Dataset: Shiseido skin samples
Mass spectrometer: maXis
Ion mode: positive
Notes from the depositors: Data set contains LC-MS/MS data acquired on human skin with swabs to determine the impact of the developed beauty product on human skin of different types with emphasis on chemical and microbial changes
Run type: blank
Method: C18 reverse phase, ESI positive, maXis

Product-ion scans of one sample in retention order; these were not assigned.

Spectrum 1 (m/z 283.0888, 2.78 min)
VERY STRONG (70-100%)	265.0797 283.0880
MEDIUM (10-30%)	200.1126 241.1081 247.8963 255.0894 263.1436 266.0815
WEAK (0-10%)	84.9635 122.9879 125.0168 172.9996 188.9743 189.1113 191.0913 202.9510 215.9882 216.0379 226.9344 234.0032 239.9287 241.9240 247.0680 248.0722 255.1103 264.1382 265.1121 267.9471

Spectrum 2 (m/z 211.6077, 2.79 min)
VERY STRONG (70-100%)	200.0980
STRONG (30-70%)	129.9815 143.9957 191.0941
MEDIUM (10-30%)	96.9838 116.9675 123.1151 134.9773 146.0302 146.9967 158.0185 164.0699 173.0288 173.0793 177.1208 188.9787 192.9749 193.1390 193.9657 195.1370 201.0646 207.0482
WEAK (0-10%)	152.9586

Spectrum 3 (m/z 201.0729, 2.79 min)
VERY STRONG (70-100%)	201.0733
MEDIUM (10-30%)	184.9659
WEAK (0-10%)	95.0181 106.9987 136.9550 140.9369 167.0541 174.9790 180.9494 182.9836 183.9854 191.2231

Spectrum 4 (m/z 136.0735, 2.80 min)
VERY STRONG (70-100%)	136.0744
STRONG (30-70%)	126.0447
MEDIUM (10-30%)	112.0256 117.0355

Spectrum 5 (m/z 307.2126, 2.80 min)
VERY STRONG (70-100%)	307.2090
MEDIUM (10-30%)	212.1012 223.1185 265.0782
WEAK (0-10%)	136.0786 154.0003 156.0147 171.0075 171.0385 172.0195 172.0759 187.8951 204.9105 208.9011 211.9552 229.1122 239.1122 242.9030 249.1544 254.8672 263.9890 267.0856 277.2433 288.1694 289.1736 290.8990 290.9547 305.1485

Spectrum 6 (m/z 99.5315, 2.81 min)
VERY STRONG (70-100%)	87.0048 88.0265 97.0293
STRONG (30-70%)	79.0175 80.9905 82.0191
MEDIUM (10-30%)	79.0793 82.9205

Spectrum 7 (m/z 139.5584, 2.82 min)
VERY STRONG (70-100%)	84.9619 102.9723 120.9838
MEDIUM (10-30%)	102.9976 104.9715 116.0043 119.0463 121.9800 127.0160 130.0489

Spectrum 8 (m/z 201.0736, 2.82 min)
VERY STRONG (70-100%)	201.0732
MEDIUM (10-30%)	176.9811
WEAK (0-10%)	117.9677 133.1051 149.0220 154.9532 157.0071 158.0553 158.9680 159.9670 168.9877 174.9841 177.0704 178.9793 182.9772 184.9668 184.9925 187.0668 194.9921

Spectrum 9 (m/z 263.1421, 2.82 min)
VERY STRONG (70-100%)	200.0993 263.1385
STRONG (30-70%)	201.1020 241.0953
MEDIUM (10-30%)	86.0974 115.0102 116.0020 142.9889 148.0382 149.0463 171.0147 171.9357 172.9969 182.0896 188.9753 201.0630 209.0941 212.9209 225.0463 239.9325 242.0757 244.1205 245.1166 247.0653 249.1888 255.0939 259.0967 261.1235

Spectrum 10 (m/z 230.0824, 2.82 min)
VERY STRONG (70-100%)	200.0970
STRONG (30-70%)	114.9945 118.9445 158.0529 167.0557
MEDIUM (10-30%)	83.0848 107.0089 152.9115 159.9667 163.1115 169.9953 170.9622 183.0570 187.0851 187.9384 201.2495 202.0468 212.1969 212.9980 213.0444 213.1439 217.1170

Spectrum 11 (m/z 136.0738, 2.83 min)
VERY STRONG (70-100%)	136.0742
MEDIUM (10-30%)	91.0497 98.9851
WEAK (0-10%)	116.9687 131.9967

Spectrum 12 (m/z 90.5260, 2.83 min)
VERY STRONG (70-100%)	88.0232
MEDIUM (10-30%)	79.0183

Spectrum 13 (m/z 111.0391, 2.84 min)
VERY STRONG (70-100%)	88.0232 97.0294
STRONG (30-70%)	79.0169 100.0363
MEDIUM (10-30%)	79.0506 83.0194

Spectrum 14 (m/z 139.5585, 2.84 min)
VERY STRONG (70-100%)	102.9701 120.9802
STRONG (30-70%)	84.9592
MEDIUM (10-30%)	95.0064
WEAK (0-10%)	84.9974 121.0326 122.9997 137.0130

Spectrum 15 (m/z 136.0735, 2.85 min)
VERY STRONG (70-100%)	136.0744
MEDIUM (10-30%)	119.0488 126.0443
WEAK (0-10%)	93.0708 98.9750 100.9897 115.0477

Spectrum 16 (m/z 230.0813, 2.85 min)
VERY STRONG (70-100%)	100.9924 177.0894 191.0973 216.0773
STRONG (30-70%)	186.1073 187.0787 187.1168 191.0048 194.0740 214.9797
MEDIUM (10-30%)	176.9417 206.0467

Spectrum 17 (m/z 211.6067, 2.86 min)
VERY STRONG (70-100%)	200.1012
STRONG (30-70%)	140.0367 149.0433 158.0513 167.0663 181.0799 192.0960 196.1214 203.0778
MEDIUM (10-30%)	88.9904 101.9372 107.0001 114.0876 145.0023 152.9494 153.0485 155.0735 157.0278 162.0037 175.1531 176.0967 188.9562 193.0414 194.1789 194.8698 206.9807
WEAK (0-10%)	182.0444 184.9352

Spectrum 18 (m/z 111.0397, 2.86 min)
VERY STRONG (70-100%)	79.0175 88.0243 97.0315
STRONG (30-70%)	99.0155 108.0242
MEDIUM (10-30%)	100.0707

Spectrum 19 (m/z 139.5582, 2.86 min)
VERY STRONG (70-100%)	102.9705 120.9800
MEDIUM (10-30%)	84.9582 110.0406
WEAK (0-10%)	84.9878 113.9623 121.0303 121.9834 122.9754 123.0435

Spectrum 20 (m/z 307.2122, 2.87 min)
VERY STRONG (70-100%)	307.2088
STRONG (30-70%)	171.0116 223.1156
MEDIUM (10-30%)	104.9860 114.0954 153.0103 175.0220 221.1108 230.9318 236.0051 239.1268 247.0704 265.0833 277.0835 283.0891 284.0893 285.9847 295.9138 305.1605
WEAK (0-10%)	97.1012 166.8648 185.9501 189.0311 196.1061 239.1143 279.9429 304.9478 305.1902

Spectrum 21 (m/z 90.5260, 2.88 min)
VERY STRONG (70-100%)	88.0220
STRONG (30-70%)	79.0171 88.5263 90.5280
MEDIUM (10-30%)	87.0024

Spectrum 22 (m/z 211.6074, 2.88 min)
VERY STRONG (70-100%)	200.0989
STRONG (30-70%)	158.0580
MEDIUM (10-30%)	105.9918 117.9566 131.0361 149.0648 153.0874 161.0191 162.0047 166.0004 167.0765 169.0427 170.9654 181.0872 188.0263 191.0938 192.1024 193.9645 194.9862 195.0119 195.1244
WEAK (0-10%)	99.1248 159.0623 174.9525

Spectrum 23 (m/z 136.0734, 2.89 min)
VERY STRONG (70-100%)	136.0732
MEDIUM (10-30%)	119.0065 124.0568
WEAK (0-10%)	118.9395

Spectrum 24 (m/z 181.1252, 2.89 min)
VERY STRONG (70-100%)	163.1164
STRONG (30-70%)	148.9821 160.0447 177.9792 181.1246
MEDIUM (10-30%)	97.9685 118.9577 127.0976 137.0537 138.9900 139.9632 144.0484 145.1053 154.9741 157.0001 159.9637 162.0373 164.0655 165.0898 172.9876

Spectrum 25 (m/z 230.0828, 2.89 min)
VERY STRONG (70-100%)	200.0999
STRONG (30-70%)	167.0467
MEDIUM (10-30%)	84.9717 113.0684 113.9656 116.1053 129.0358 135.1112 157.0488 163.0261 169.0679 191.0237 192.9434 194.9205 202.0569 209.9520 210.9474 211.1611
WEAK (0-10%)	108.9947 189.0163

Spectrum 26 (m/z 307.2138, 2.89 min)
VERY STRONG (70-100%)	307.2115
STRONG (30-70%)	171.0145 305.1595
MEDIUM (10-30%)	121.0145 137.0122 239.1093
WEAK (0-10%)	155.0162 165.0042 172.0115 216.0613 223.1218 224.1165 230.8847 231.8950 236.0264 237.0793 240.2613 241.1006 241.1208 265.0601 267.0799 272.8848 278.9294 283.0853 289.1315 289.1849 291.0490 292.9370

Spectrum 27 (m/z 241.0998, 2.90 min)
VERY STRONG (70-100%)	241.1034
MEDIUM (10-30%)	136.9867 138.9867 154.9894 155.0312 156.9964 172.9914 223.0978 223.9319
WEAK (0-10%)	120.9768 120.9944 134.9422 141.9622 157.0531 166.9971 173.9879 177.0111 182.8991 192.9942 205.0717 216.9607 230.9353 233.0321

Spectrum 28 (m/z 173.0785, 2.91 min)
VERY STRONG (70-100%)	173.0803
MEDIUM (10-30%)	150.0162
WEAK (0-10%)	83.0846 106.9625 124.9728 127.1070 130.0391 136.9611 142.0478 148.9603 150.0763 154.9801 155.1147 156.9777 171.0017

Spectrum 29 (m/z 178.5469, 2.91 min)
VERY STRONG (70-100%)	167.0365
STRONG (30-70%)	158.0357
MEDIUM (10-30%)	111.0433 113.9631 133.0721 136.0778 137.0829 143.0177 151.0161 159.9654 161.0288 163.0929 168.1782 176.0371 176.0643
WEAK (0-10%)	115.9992 140.0215 147.0580 165.8777

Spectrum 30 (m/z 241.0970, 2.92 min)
VERY STRONG (70-100%)	129.0507 157.0024 172.9934 177.0393
STRONG (30-70%)	141.0466 147.9266 154.9959 168.9123 191.0032 204.0217 211.9987 219.0609 220.1137 223.0619 223.1193 225.1162
MEDIUM (10-30%)	186.9885 187.0605 206.0704 220.2385

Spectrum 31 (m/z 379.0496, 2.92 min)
VERY STRONG (70-100%)	361.0340 379.0482
STRONG (30-70%)	258.9240 276.9443 296.8670
MEDIUM (10-30%)	168.0012 229.1037 241.9299 242.8991 247.0594 247.1860 252.8835 264.9714 267.0644 267.2310 273.0841 277.1043 292.9446 294.9580 299.8719 304.9750 314.8845 330.9755 340.8781 342.2614 356.6916 363.0328 377.3057

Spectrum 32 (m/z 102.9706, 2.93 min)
VERY STRONG (70-100%)	84.9597
STRONG (30-70%)	79.0172 97.0311
MEDIUM (10-30%)	85.9894 102.9738

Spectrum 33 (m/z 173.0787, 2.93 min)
VERY STRONG (70-100%)	173.0791
MEDIUM (10-30%)	133.9814 142.9854
WEAK (0-10%)	103.0209 124.9812 125.9672 131.9915 134.9756 145.9502 146.9481 156.9719

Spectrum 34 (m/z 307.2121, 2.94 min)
VERY STRONG (70-100%)	307.2126
MEDIUM (10-30%)	171.0107 239.1147 305.1584
WEAK (0-10%)	139.0082 153.0079 155.0201 172.0156 173.0084 200.0800 205.1062 221.1067 223.1185 226.8664 226.8874 249.0669 256.0976 260.9238 269.9209 271.1729 276.9240 277.0777 277.3369 282.0471 283.0959 284.9146 289.2065 305.2898

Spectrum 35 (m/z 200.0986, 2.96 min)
VERY STRONG (70-100%)	116.0048 200.0974
STRONG (30-70%)	95.0459 106.9993 114.9985 132.0329 149.0469 164.9257 180.9567 181.1289 191.0973
MEDIUM (10-30%)	140.0414 158.0483 158.9485 162.9732 172.9592 175.0120 177.0820 182.9757
WEAK (0-10%)	170.0666

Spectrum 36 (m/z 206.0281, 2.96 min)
VERY STRONG (70-100%)	152.9509 163.1121 188.9735
STRONG (30-70%)	134.9290 160.9198 163.1452 171.0319 176.1266 181.1267 183.0970 188.0631 189.0134 193.1306
MEDIUM (10-30%)	85.0270 132.0719 132.9443 142.0140 166.0886 170.9528
WEAK (0-10%)	175.9293

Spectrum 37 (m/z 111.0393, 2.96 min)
VERY STRONG (70-100%)	88.0225
STRONG (30-70%)	87.0055 97.0288 109.0441
MEDIUM (10-30%)	100.0310

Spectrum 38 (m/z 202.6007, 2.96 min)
VERY STRONG (70-100%)	201.0747
STRONG (30-70%)	184.9672 184.9786
MEDIUM (10-30%)	88.1105 88.9907 113.0281 116.0055 166.9491 169.0838 169.9455 174.0104 174.9875 175.0411 185.0964 186.0448 194.9451 199.0858 200.0999
WEAK (0-10%)	133.9369 179.0184 184.0762

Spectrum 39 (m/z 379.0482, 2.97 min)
VERY STRONG (70-100%)	361.0375 379.0502
STRONG (30-70%)	240.9229 276.9427
MEDIUM (10-30%)	101.0605 222.9130 229.0549 235.1337 264.9145 268.7101 268.9134 279.1397 295.9553 296.9627 300.1375 302.9634 330.9870 335.0785 340.8817 343.0210 345.0007 348.0176 362.0391 365.0222
WEAK (0-10%)	234.0015 241.9343 299.8926 377.0243

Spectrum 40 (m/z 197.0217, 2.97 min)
VERY STRONG (70-100%)	174.9756
STRONG (30-70%)	98.9745 136.0538 154.9934 156.9757 167.0374 175.9870 177.9600 179.0923 179.9917 185.0902 188.2393 190.0843
MEDIUM (10-30%)	163.1380 177.9762 187.9997
WEAK (0-10%)	165.8210 175.0597

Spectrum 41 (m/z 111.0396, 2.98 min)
VERY STRONG (70-100%)	88.0234 97.0288
STRONG (30-70%)	79.0184 99.0139
MEDIUM (10-30%)	87.0053 90.0287 91.0273 97.0806 100.0323 111.0415
WEAK (0-10%)	98.8547

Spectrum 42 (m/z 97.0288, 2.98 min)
VERY STRONG (70-100%)	97.0068
MEDIUM (10-30%)	96.5302 97.0283

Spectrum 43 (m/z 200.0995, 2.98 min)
VERY STRONG (70-100%)	158.0560 158.9686 200.0973
STRONG (30-70%)	134.9424 150.0492 157.9978 163.1147 170.9629 176.9935 183.1733 191.0952 194.9948
MEDIUM (10-30%)	98.0902 177.9741 186.8050

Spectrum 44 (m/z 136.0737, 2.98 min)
VERY STRONG (70-100%)	136.0755
MEDIUM (10-30%)	106.9596 128.0523 133.9774
WEAK (0-10%)	122.9984

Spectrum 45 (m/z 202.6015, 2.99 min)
VERY STRONG (70-100%)	201.0751
STRONG (30-70%)	184.9690
MEDIUM (10-30%)	87.0389 103.0954 108.0859 132.9622 155.9777 162.0030 166.1289 167.0408 195.0887 200.1046
WEAK (0-10%)	105.9497 144.0061 174.9827

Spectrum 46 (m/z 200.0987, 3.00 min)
VERY STRONG (70-100%)	200.0989
STRONG (30-70%)	127.1137 149.0447 158.0556 164.0817 170.9996 176.0908 176.9825 192.0855
MEDIUM (10-30%)	86.0622 158.9649 159.0525 168.9816 169.9495 170.9602 171.8875 174.9552 182.9779 183.9851 184.0346 194.9902

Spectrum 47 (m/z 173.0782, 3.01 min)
VERY STRONG (70-100%)	173.0792
WEAK (0-10%)	97.9876 114.0916 115.0049 124.8951 131.0385 133.9760 140.0585 149.0782 154.9632 157.0124 162.0078 162.9822 169.0479 169.9552

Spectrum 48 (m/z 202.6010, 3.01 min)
VERY STRONG (70-100%)	201.0737
MEDIUM (10-30%)	123.0497 150.0627 154.0038 164.9301 174.9780 184.1122 185.9755 193.2399
WEAK (0-10%)	149.0382 159.0085 166.9671 184.9671 185.1569 195.0551

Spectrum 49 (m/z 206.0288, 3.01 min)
VERY STRONG (70-100%)	167.0410
STRONG (30-70%)	163.1153
MEDIUM (10-30%)	133.0560 145.1062 164.1196 167.9988 168.9819 170.9600 177.9405 181.0307 181.1267 182.1264 187.0242 188.9752 195.0697
WEAK (0-10%)	126.1150 177.1910 186.9722 199.8254

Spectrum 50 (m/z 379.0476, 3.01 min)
VERY STRONG (70-100%)	379.0469
STRONG (30-70%)	258.9334 276.9478 361.0386
MEDIUM (10-30%)	129.0540 221.9211 238.1579 240.9308 272.8943 274.9313 281.1508 287.9402 288.0989 290.9005 306.0338 320.9034 332.8857 339.9836 340.9647
WEAK (0-10%)	222.8983 227.0944 271.1071 277.9402 278.9333 281.0522 300.8947 376.9185 377.1540

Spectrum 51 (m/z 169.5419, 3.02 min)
VERY STRONG (70-100%)	148.1214 167.0487
STRONG (30-70%)	84.9580 96.0540 97.0642 109.0700 113.9612 125.0561 134.9436 149.0632 153.1244
